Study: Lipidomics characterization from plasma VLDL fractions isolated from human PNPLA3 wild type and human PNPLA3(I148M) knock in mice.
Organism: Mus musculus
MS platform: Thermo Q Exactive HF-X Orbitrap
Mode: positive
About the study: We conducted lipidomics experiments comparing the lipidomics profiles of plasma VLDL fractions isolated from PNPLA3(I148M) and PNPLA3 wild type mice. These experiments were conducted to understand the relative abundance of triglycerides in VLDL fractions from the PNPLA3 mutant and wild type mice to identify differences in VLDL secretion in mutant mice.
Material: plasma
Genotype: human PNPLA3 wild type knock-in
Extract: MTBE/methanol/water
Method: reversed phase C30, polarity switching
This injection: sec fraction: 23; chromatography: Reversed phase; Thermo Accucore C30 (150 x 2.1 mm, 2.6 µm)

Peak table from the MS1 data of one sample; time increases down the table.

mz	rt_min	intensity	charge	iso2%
257.1608	21.06	2.2e5	-	-
268.1762	21.06	2.2e5	-	-
219.0859	21.06	2.1e5	-	-
600.4688	21.06	1.9e5	-	-
743.6785	21.06	1.8e5	-	-
372.2803	21.06	1.6e5	-	-
376.3187	21.08	4.6e5	-	-
679.5753	21.08	4.3e5	1	-
215.1255	21.08	3.7e5	-	-
276.1067	21.08	3.5e5	-	-
443.1833	21.08	2.8e5	-	-
409.3122	21.08	2.6e5	-	-
283.2244	21.08	2.6e5	-	-
905.7938	21.08	2.5e5	-	-
991.8458	21.08	2.5e5	1	-
249.1553	21.08	2.5e5	-	-
345.1884	21.08	2.3e5	-	-
237.1334	21.08	2.3e5	-	-
219.1450	21.08	2.2e5	-	-
295.2129	21.08	2.0e5	-	-
231.4463	21.08	1.9e5	-	-
313.9963	21.08	1.7e5	-	-
268.1398	21.08	1.4e5	-	-
225.2073	21.08	1.4e5	-	-
913.8048	21.09	5.4e5	1	-
339.3451	21.09	4.1e5	-	-
231.1953	21.09	3.3e5	-	-
207.0854	21.09	3.1e5	-	-
269.0645	21.09	2.9e5	-	-
279.1064	21.09	2.8e5	-	-
989.8618	21.09	2.3e5	-	-
276.1192	21.09	2.2e5	-	-
766.7184	21.09	2.2e5	-	-
231.2024	21.09	2.1e5	-	-
270.1424	21.09	2.0e5	-	-
266.1965	21.09	1.9e5	-	-
231.4531	21.09	1.6e5	-	-
204.1595	21.09	1.5e5	-	-
945.7315	21.11	4.0e5	-	-
365.1360	21.11	2.7e5	-	-
272.9696	21.11	2.6e5	-	-
269.1604	21.11	2.1e5	-	-
288.1300	21.11	2.1e5	-	-
432.2382	21.11	1.8e5	-	-
320.2558	21.11	1.6e5	-	-
285.1670	21.12	2.2e5	-	-
726.6106	21.12	2.0e5	-	-
919.7168	21.14	6.0e5	-	-
224.6916	21.14	4.4e5	-	-
215.0791	21.14	3.7e5	-	-
1022.8582	21.14	3.6e5	-	-
224.6983	21.14	3.3e5	-	-
224.9423	21.14	2.9e5	-	-
878.7296	21.15	5.4e5	-	-
369.3505	21.15	4.4e5	-	-
359.1674	21.15	4.0e5	-	-
978.8386	21.15	4.0e5	-	-
388.2541	21.15	3.3e5	-	-
964.9093	21.15	3.1e5	-	-
243.1814	21.15	2.4e5	-	-
307.2490	21.15	2.0e5	-	-
943.8077	21.16	6.4e5	-	-
965.8288	21.16	3.4e5	-	-
227.1755	21.16	3.2e5	-	-
332.1487	21.16	2.1e5	-	-
226.1913	21.18	4.2e5	-	-
713.6561	21.18	3.5e5	-	-
231.1451	21.18	3.3e5	-	-
280.0967	21.18	3.1e5	-	-
546.2855	21.18	2.8e5	-	-
279.1812	21.18	2.3e5	-	-
827.7864	21.21	6.3e5	-	-
549.4869	21.21	5.4e5	-	-
275.1231	21.21	4.8e5	-	-
269.1971	21.21	3.1e5	-	-
729.6576	21.22	3.6e5	-	-
212.4394	21.22	3.2e5	-	-
352.3208	21.24	6.1e5	-	-
893.7928	21.24	5.9e5	-	-
229.1992	21.24	5.0e5	-	-
267.2179	21.24	3.6e5	-	-
363.3104	21.24	3.3e5	-	-
955.8399	21.25	6.4e5	-	-
225.4529	21.25	6.3e5	-	-
603.5344	21.25	5.5e5	-	-
719.6490	21.25	3.8e5	-	-
301.4896	21.27	3.8e5	-	-
686.6579	21.27	3.1e5	-	-
235.1302	21.27	3.1e5	-	-
970.8567	21.28	6.6e5	-	-
437.3602	21.28	5.6e5	-	-
967.8857	21.28	5.0e5	-	-
409.2548	21.28	4.0e5	-	-
319.2843	21.28	3.2e5	-	-
229.1547	21.29	5.5e5	-	-
963.9085	21.29	5.1e5	-	-
231.0934	21.29	4.8e5	-	-
993.7846	21.29	3.8e5	-	-
527.4351	21.29	3.8e5	-	-
211.1804	21.29	3.5e5	-	-
